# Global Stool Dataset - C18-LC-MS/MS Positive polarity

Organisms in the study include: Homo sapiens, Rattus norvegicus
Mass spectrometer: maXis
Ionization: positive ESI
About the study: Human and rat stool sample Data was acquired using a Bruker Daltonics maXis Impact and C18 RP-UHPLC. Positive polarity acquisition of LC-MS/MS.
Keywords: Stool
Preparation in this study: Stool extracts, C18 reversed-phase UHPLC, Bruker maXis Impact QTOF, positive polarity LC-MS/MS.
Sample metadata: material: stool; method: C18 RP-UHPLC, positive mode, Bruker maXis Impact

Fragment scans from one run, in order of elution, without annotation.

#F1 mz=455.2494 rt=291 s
strong (>30%): 414.302 245.187 213.158 185.163 180.101 168.099 166.085 164.070 120.080
medium (5-30%): 453.235 330.093 328.166 272.141 215.133 210.111 183.149 141.101 110.071

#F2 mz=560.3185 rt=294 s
strong (>30%): 560.320 346.185 329.160 207.112 180.101 120.080
medium (5-30%): 463.272 445.258 304.165 262.108 229.153 201.121 192.099 187.109 159.092 136.075 129.102 124.074

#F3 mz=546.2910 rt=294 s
strong (>30%): 180.101 159.092 120.081 110.069
medium (5-30%): 529.249 301.158 274.126 229.156 215.139 209.126 187.087 181.106 171.114 168.101 167.081 136.076 129.102 126.091

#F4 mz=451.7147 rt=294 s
strong (>30%): 203.081 180.103
medium (5-30%): 329.176 329.105 312.079 283.102 263.142 197.128 168.100 166.087 159.119 159.090 157.076 136.077 129.100 128.108 126.092 120.081

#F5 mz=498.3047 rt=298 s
strong (>30%): 410.250 376.215 362.721 362.214 353.226 327.689 314.194 313.688 240.159 225.101 183.149 180.101 172.109 169.133 168.101 156.076
medium (5-30%): 376.714 120.079

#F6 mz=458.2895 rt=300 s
strong (>30%): 414.300 229.050
medium (5-30%): 458.289 415.303 230.053 185.060 157.065
weak (<5%): 166.086

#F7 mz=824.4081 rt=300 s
strong (>30%): 697.405 608.309 509.238 481.244 474.356 461.239 434.265 410.169 362.172 330.181 269.160 263.103 235.109 217.116 207.113 173.127 156.077 120.080

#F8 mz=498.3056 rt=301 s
strong (>30%): 376.212 375.188 313.154 185.126 180.102 157.133 120.081
medium (5-30%): 477.369 313.692 275.039 240.157 225.102 215.104 183.149 166.088 132.100 129.103 110.070

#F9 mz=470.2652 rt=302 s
strong (>30%): 470.264 345.180 344.172
medium (5-30%): 468.304 346.184 343.163 285.159 199.180 180.102 166.086 156.076 126.091 110.071
weak (<5%): 303.168 272.152 271.142 178.086 128.070

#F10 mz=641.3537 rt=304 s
strong (>30%): 321.181 303.170 275.174 178.086 168.101
medium (5-30%): 322.184 304.173 301.152 293.186 289.156 261.160 196.097 180.101 166.086 150.091 143.115 126.091 108.081

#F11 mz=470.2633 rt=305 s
strong (>30%): 470.264 345.181
medium (5-30%): 468.307 346.184 344.173 285.159 180.102 166.087 156.077
weak (<5%): 347.187 272.151 178.085 126.090 110.070

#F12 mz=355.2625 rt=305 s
strong (>30%): 182.080 165.075 164.070 136.075
medium (5-30%): 318.245 265.153 199.146 190.033 180.107 158.083 157.102 146.097 144.082 142.075 133.099 130.061 120.080 119.085

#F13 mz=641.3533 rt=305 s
strong (>30%): 321.181 303.169 275.176 180.101 178.083 168.101 136.076 129.100
medium (5-30%): 638.396 514.308 513.312 343.165 322.187 229.118 215.138 196.098 150.090 120.079

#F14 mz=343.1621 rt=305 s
strong (>30%): 343.162 325.194 307.115 272.142 268.165 266.093 239.089 215.071 180.102 178.088 169.072 152.066 146.060 142.100 137.057 129.070 119.083 105.071

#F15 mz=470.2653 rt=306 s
strong (>30%): 470.266 345.181
medium (5-30%): 346.184 344.172 285.158 180.101 166.086
weak (<5%): 347.187 303.171 272.151 156.077 126.092

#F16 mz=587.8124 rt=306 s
strong (>30%): 245.130 229.154 215.138 201.123
medium (5-30%): 358.211 246.131 244.130 230.157 229.118 226.117 217.134 216.142 180.101 173.125 169.135 130.068 129.102 120.080

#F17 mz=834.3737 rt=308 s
strong (>30%): 180.102
medium (5-30%): 530.194 305.185 181.104
weak (<5%): 531.197

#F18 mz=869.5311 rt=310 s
strong (>30%): 869.530 641.386 623.375 542.317 540.338 528.301 524.309 512.341 474.357 441.268 429.231 427.252 411.221 330.201 328.188 229.153 213.159 180.101

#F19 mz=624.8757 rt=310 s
strong (>30%): 622.029
medium (5-30%): 623.031 558.012 540.005 477.989 229.154 197.129 180.102 169.133
weak (<5%): 475.991 413.978 393.973 331.951

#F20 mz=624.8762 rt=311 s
strong (>30%): 622.029
medium (5-30%): 623.031 558.017 541.006 540.006 477.988 475.993 229.154 197.128 180.101 169.133
weak (<5%): 413.978 393.970 331.952 120.082

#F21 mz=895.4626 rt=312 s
strong (>30%): 187.108
medium (5-30%): 624.338 601.334 474.359 428.216 357.176 316.151 301.154 298.138 244.091 229.149 216.098 215.141 209.091 188.108 180.102 159.088 136.074

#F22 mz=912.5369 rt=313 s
strong (>30%): 698.407 680.396 627.368 514.287 415.217 215.138
medium (5-30%): 912.536 699.411 609.360 599.343 585.319 510.292 496.273 486.289 397.207 371.227 286.178 201.123

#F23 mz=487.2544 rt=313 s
strong (>30%): 299.139 210.127 180.102
medium (5-30%): 485.295 484.304 474.360 370.213 359.160 345.143 300.137 273.159 228.157 227.152 211.130 169.095 168.101 156.078 126.090

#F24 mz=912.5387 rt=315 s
strong (>30%): 698.406 628.367 567.310 514.285 415.216 201.123 180.102
medium (5-30%): 699.409 680.400 599.329 581.333 496.275 399.222 328.181 300.189 286.180 215.139 129.100

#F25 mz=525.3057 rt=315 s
strong (>30%): 261.157 233.165 180.101 159.091 120.081
medium (5-30%): 510.291 446.325 412.319 402.198 318.177 301.153 265.149 229.152 183.146 171.118 168.101 166.085 136.075

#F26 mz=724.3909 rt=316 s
strong (>30%): 724.389 600.319 599.308 474.220 430.330
medium (5-30%): 597.296 475.228 431.335 345.183 307.129 245.114 229.154 215.137 201.123 180.101 172.114 136.076 129.103

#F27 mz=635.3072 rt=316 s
strong (>30%): 635.307 511.226 510.224 343.129
medium (5-30%): 512.225 344.131 180.102
weak (<5%): 450.203 345.140 129.101

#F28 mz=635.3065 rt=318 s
strong (>30%): 635.303 511.226 510.222 343.128
medium (5-30%): 512.229 508.204 355.162 345.139 344.134 229.154 180.100 120.080
weak (<5%): 547.368 303.129 270.184 267.174 201.127 137.057

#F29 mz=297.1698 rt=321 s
strong (>30%): 285.160 271.142 270.135 269.128 211.122 180.103 164.070 136.075 110.060
medium (5-30%): 286.165 284.151 283.144 226.143 225.138 212.128 166.086 126.092 124.076

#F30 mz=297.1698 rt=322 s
strong (>30%): 285.160 213.137 212.129 211.123 166.086 126.091
medium (5-30%): 286.163 283.143 271.143 270.136 269.129 225.139 180.100 178.087 164.071 136.076 124.075 110.060

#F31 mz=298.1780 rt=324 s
strong (>30%): 285.159 271.144 225.139 213.137 212.131 211.124 180.102 166.086 152.070 126.091
medium (5-30%): 286.162 272.151 270.136 269.126 226.144 198.115 178.085 124.076

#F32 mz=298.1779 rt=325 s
strong (>30%): 285.159 272.150 225.139 213.137 212.129 211.122 180.101 178.087 166.086 152.070 126.091
medium (5-30%): 286.163 271.143 227.154 226.144 160.076 148.075 124.076

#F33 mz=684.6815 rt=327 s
strong (>30%): 277.154 249.159 136.075
medium (5-30%): 595.349 489.249 488.249 436.196 435.190 401.226 325.115 278.114 250.165 215.141 201.124 187.142 180.102 129.101 120.081

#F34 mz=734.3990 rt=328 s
strong (>30%): 584.320 583.323 491.217 455.263 432.236 395.266 342.182 296.196 265.121 197.130 180.102 166.053 140.056
medium (5-30%): 492.218 430.326 293.181 199.107 169.134

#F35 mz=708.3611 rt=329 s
strong (>30%): 215.138 185.128 180.102 157.133 136.075
medium (5-30%): 470.261 384.202 303.171 301.151 279.117 278.108 233.116 233.092 217.132 181.101 168.102 120.083 119.047

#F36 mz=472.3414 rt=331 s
strong (>30%): 472.341 345.183 180.101 166.084
medium (5-30%): 470.312 470.256 454.328 377.149 347.163 346.173 293.184 162.111 161.133 149.060 145.100 133.099 128.070 108.084

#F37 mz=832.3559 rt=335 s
strong (>30%): 180.101
medium (5-30%): 530.193 305.185 303.169 181.104
weak (<5%): 531.196

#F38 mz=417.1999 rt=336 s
strong (>30%): 292.116 232.095 180.101
medium (5-30%): 417.198 405.107 293.120 274.105 264.123 238.015 233.099 220.094 218.082 204.099 181.103 168.101 162.090 138.091 126.090

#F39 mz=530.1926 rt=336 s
strong (>30%): 530.199 238.016 180.101 168.100
medium (5-30%): 405.156 405.114 389.160 343.161 339.133 316.156 202.082 166.083 136.076 126.090 124.076 120.080 110.071 109.101

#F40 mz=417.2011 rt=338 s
strong (>30%): 180.101
medium (5-30%): 405.108 293.119 292.116 238.015 232.096 181.104 168.101 138.091 126.090 108.079
weak (<5%): 406.113 295.144 274.105 218.081 204.100 166.086 120.080

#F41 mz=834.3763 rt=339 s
strong (>30%): 180.103
medium (5-30%): 530.197 305.187 181.105
weak (<5%): 531.199

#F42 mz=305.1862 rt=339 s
strong (>30%): 182.117 180.103
medium (5-30%): 247.182 181.105 164.105 164.068 146.063 138.092 136.074 126.093 123.115 122.096 121.087 120.081
weak (<5%): 290.217 207.010 136.111 124.072

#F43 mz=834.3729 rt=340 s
strong (>30%): 180.103
medium (5-30%): 531.197 530.194 305.185 181.105

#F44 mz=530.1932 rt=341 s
strong (>30%): 530.192 528.379 405.110 180.101 168.100
medium (5-30%): 527.387 387.098 322.123 238.015 237.125 181.101 166.085 156.074 140.071 138.093 136.077 126.088 108.080

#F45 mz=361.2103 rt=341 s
strong (>30%): 236.127 176.105 134.095
medium (5-30%): 237.128 234.111 218.115 195.120 194.116 193.107 190.121 180.102 177.107 170.119 158.095 148.111 135.098 133.087 126.092

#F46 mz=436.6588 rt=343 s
strong (>30%): 180.099
medium (5-30%): 434.278 395.255 381.276 376.221 296.194 273.116 257.186 253.192 213.160 197.127 184.136 182.112 181.103 169.133 169.100 168.100 108.081

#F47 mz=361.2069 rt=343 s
strong (>30%): 236.124 176.105 134.095
medium (5-30%): 315.113 237.130 230.022 218.113 194.113 181.105 180.103 177.109 162.090 158.093 148.110 133.099 126.092 120.080 91.057

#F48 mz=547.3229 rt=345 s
strong (>30%): 547.323 422.240 298.164 297.157 272.149
medium (5-30%): 545.307 531.349 530.341 424.247 423.241 420.224 299.168 273.152 271.143 225.137 180.100
weak (<5%): 255.149 126.090

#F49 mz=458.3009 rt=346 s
strong (>30%): 376.193 364.230 251.148 183.147 180.101 166.061
medium (5-30%): 443.056 377.195 342.238 279.146 261.131 252.152 234.121 223.153 211.142 181.102 126.089 110.072

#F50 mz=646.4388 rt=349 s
strong (>30%): 223.143
medium (5-30%): 646.437 454.291 412.280 394.274 259.164 241.153 224.146 222.159 180.101 145.132
weak (<5%): 502.311 388.284 164.107 163.122 128.106

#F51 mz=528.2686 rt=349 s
strong (>30%): 403.184 361.171 180.100
medium (5-30%): 528.266 486.260 405.191 405.113 404.189 362.177 353.174 344.172 343.167 275.175 253.128 168.100 166.085 136.075 120.081

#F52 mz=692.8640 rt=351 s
strong (>30%): 690.381 522.297 201.122 180.101 173.128
medium (5-30%): 684.353 637.326 596.350 523.305 403.081 344.192 314.207 221.128 215.135 199.180 181.105 168.099 159.088

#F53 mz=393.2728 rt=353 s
strong (>30%): 272.125 271.167
medium (5-30%): 358.250 357.259 250.150 187.110 187.070 184.078 183.116 182.049 161.131 159.115 159.077 157.100 151.074 135.117 133.062 107.086

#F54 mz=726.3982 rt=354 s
strong (>30%): 583.321 475.219 395.264 342.180 326.169 296.196 227.102 199.107 197.127 180.100
medium (5-30%): 584.321 455.262 372.229 367.269 338.132 249.125 169.134 150.057

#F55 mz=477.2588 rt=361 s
strong (>30%): 458.362 382.346 345.217 184.074
medium (5-30%): 381.332 380.331 346.219 329.205 310.182 303.141 285.198 284.198 219.074 212.068 208.074 180.101 170.060 145.103

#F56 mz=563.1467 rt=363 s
strong (>30%): 563.147
medium (5-30%): 561.339 505.138 504.133 180.101
weak (<5%): 544.319 506.137 445.117 367.203 355.263 303.164 292.164 282.174 257.161 206.083 168.102 136.076 110.070

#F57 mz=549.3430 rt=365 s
strong (>30%): 300.182 299.174
medium (5-30%): 549.342 425.267 424.258 301.185
weak (<5%): 426.270

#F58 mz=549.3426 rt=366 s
strong (>30%): 549.344 300.182 299.174
medium (5-30%): 547.360 426.268 425.268 424.257 301.186 180.102
weak (<5%): 530.343 302.190 227.154 168.101

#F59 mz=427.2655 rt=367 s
strong (>30%): 427.264
medium (5-30%): 425.242 412.320 355.261 345.177 341.145 303.169 267.165 206.046 198.087 180.100 171.117 168.102 166.086 161.131 145.102 126.092 124.076

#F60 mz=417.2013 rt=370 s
strong (>30%): 292.117 232.098
medium (5-30%): 417.199 345.179 293.122 274.107 246.111 233.102 220.096 219.087 218.084 204.100 193.104 180.101 168.101 166.086 146.097 126.092

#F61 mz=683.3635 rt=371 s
strong (>30%): 303.170 266.102 194.117
medium (5-30%): 595.348 470.267 391.187 345.179 329.185 319.201 304.173 293.185 267.105 248.090 220.096 204.101 180.101 168.102 126.090

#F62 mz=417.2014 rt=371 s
strong (>30%): 292.118
medium (5-30%): 415.303 345.178 302.138 295.143 293.121 233.100 232.096 228.102 221.105 218.077 180.100 176.106 168.102 166.086 160.073 159.116 119.087

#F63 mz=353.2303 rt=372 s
strong (>30%): 353.230 269.104 213.163 201.159 185.130 180.101 159.116 149.129 147.116 143.085 133.100 131.086
medium (5-30%): 351.214 209.136 171.112 121.102 107.085 105.069

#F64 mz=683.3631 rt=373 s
strong (>30%): 353.229 266.102 194.117
medium (5-30%): 470.263 391.186 354.233 319.200 304.173 303.169 293.184 267.105 250.107 220.096 205.104 204.100 192.101 180.101 168.101

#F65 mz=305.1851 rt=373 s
strong (>30%): 180.102
medium (5-30%): 288.237 224.137 204.102 189.093 189.028 182.106 173.133 163.091 162.089 150.088 147.115 138.091 136.074 128.049 126.085 107.077 92.056

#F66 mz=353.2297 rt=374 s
strong (>30%): 353.228 213.162 180.101 171.118 166.086 124.077 105.070
medium (5-30%): 343.166 228.104 187.147 185.131 184.009 168.101 161.130 159.116 147.118 145.101 142.078

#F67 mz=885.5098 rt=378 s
strong (>30%): 885.511
medium (5-30%): 883.495 761.429 760.428 759.416 758.406 595.347 593.334 591.316 469.244 468.248 466.228 395.286 377.279 344.169 343.163 293.185 180.102

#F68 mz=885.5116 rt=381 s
strong (>30%): 885.510
medium (5-30%): 883.496 761.430 760.428 758.410 593.331 591.320 468.244 355.257 344.172 343.165 180.102
weak (<5%): 882.475 759.419 595.353 594.330 470.265 373.276

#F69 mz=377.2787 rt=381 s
strong (>30%): 361.279 360.260 331.251 273.186 263.201 180.101 175.111 175.076 173.130 163.112 163.077 161.096 151.078 149.095 147.117 135.116 135.081 123.079

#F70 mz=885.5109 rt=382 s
strong (>30%): 885.512
medium (5-30%): 883.496 761.429 760.427 635.348 593.330 591.315 468.249 343.165 180.101
weak (<5%): 759.417 758.411 634.333 596.340 595.347 469.251 395.298 344.167

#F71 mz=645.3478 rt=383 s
strong (>30%): 180.102
medium (5-30%): 501.224 500.223 375.136 349.140 347.122 335.138 303.168 299.135 298.129 297.124 275.174 181.105 150.093 126.092
weak (<5%): 305.187 279.111 206.079

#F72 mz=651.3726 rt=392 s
strong (>30%): 651.376 526.290 524.274 508.277 401.206 390.300 383.197 223.144
medium (5-30%): 527.290 525.276 466.268 402.207 399.188 343.165 234.110 229.156 192.101 180.101

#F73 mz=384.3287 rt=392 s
strong (>30%): 365.315 348.290
medium (5-30%): 366.318 351.229 349.293 330.278 239.178 231.209 217.194 149.130 147.116 135.117 121.102 105.070 95.086
weak (<5%): 177.161 175.112 137.130

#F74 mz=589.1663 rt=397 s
strong (>30%): 589.166
medium (5-30%): 531.156 530.152 344.176 343.165 180.102
weak (<5%): 587.401 545.221 493.188 471.137 467.239 466.232 464.195 361.107 331.160 213.053 168.102 100.074
